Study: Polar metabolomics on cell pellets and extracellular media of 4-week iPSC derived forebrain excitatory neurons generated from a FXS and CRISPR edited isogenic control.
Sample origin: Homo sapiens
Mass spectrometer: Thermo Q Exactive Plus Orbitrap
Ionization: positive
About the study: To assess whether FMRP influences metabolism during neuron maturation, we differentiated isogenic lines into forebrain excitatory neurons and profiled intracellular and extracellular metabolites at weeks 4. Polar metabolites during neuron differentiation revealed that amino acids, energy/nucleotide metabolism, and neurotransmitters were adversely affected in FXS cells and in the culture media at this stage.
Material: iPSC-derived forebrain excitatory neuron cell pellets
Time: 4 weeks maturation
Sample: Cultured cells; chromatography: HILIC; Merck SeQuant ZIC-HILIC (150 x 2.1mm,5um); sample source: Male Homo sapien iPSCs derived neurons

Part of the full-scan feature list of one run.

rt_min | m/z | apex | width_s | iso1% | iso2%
0.10 | 132.077 | 1.3e5 | 7 | - | -
0.10 | 178.109 | 4.9e4 | 17 | - | -
0.15 | 153.114 | 3.5e4 | 10 | - | -
0.15 | 210.124 | 3.5e4 | 9 | - | -
0.17 | 204.124 | 3.5e4 | 12 | - | -
0.17 | 164.107 | 3.4e4 | 15 | - | -
0.22 | 205.086 | 3.7e4 | 13 | - | -
0.22 | 150.055 | 3.4e4 | 13 | - | -
0.22 | 820.737 | 2.9e4 | 13 | - | -
0.24 | 212.165 | 3.8e4 | 13 | - | -
0.24 | 848.768 | 3.7e4 | 10 | - | -
0.24 | 223.108 | 3.7e4 | 23 | - | -
0.24 | 206.093 | 3.4e4 | 10 | - | -
0.27 | 173.129 | 3.9e4 | 26 | - | -
0.27 | 186.149 | 3.8e4 | 10 | - | -
0.27 | 611.184 | 3.6e4 | 13 | - | -
0.27 | 773.274 | 3.6e4 | 15 | - | -
0.29 | 130.154 | 1.6e5 | 15 | - | -
0.29 | 285.335 | 4.5e4 | 26 | - | -
0.29 | 83.050 | 4.0e4 | 70 | - | -
0.29 | 165.066 | 3.5e4 | 15 | - | -
0.29 | 214.253 | 3.4e4 | 10 | - | -
0.32 | 208.108 | 5.0e4 | 12 | - | -
0.32 | 297.242 | 4.7e4 | 23 | - | -
0.32 | 177.066 | 4.1e4 | 9 | - | -
0.32 | 197.104 | 3.2e4 | 13 | - | -
0.32 | 136.048 | 3.2e4 | 20 | - | -
0.32 | 133.086 | 3.2e4 | 12 | - | -
0.34 | 131.156 | 1.0e5 | 25 | - | -
0.34 | 149.108 | 5.7e4 | 17 | - | -
0.34 | 123.081 | 4.6e4 | 23 | - | -
0.34 | 98.080 | 4.1e4 | 15 | - | -
0.36 | 125.108 | 3.3e5 | 49 | - | -
0.36 | 261.110 | 5.5e4 | 31 | - | -
0.36 | 226.123 | 5.3e4 | 7 | - | -
0.36 | 311.269 | 5.1e4 | 71 | - | -
0.36 | 225.196 | 4.3e4 | 96 | - | -
0.36 | 290.269 | 4.2e4 | 9 | - | -
0.36 | 268.104 | 4.1e4 | 26 | - | -
0.36 | 685.203 | 3.7e4 | 13 | - | -
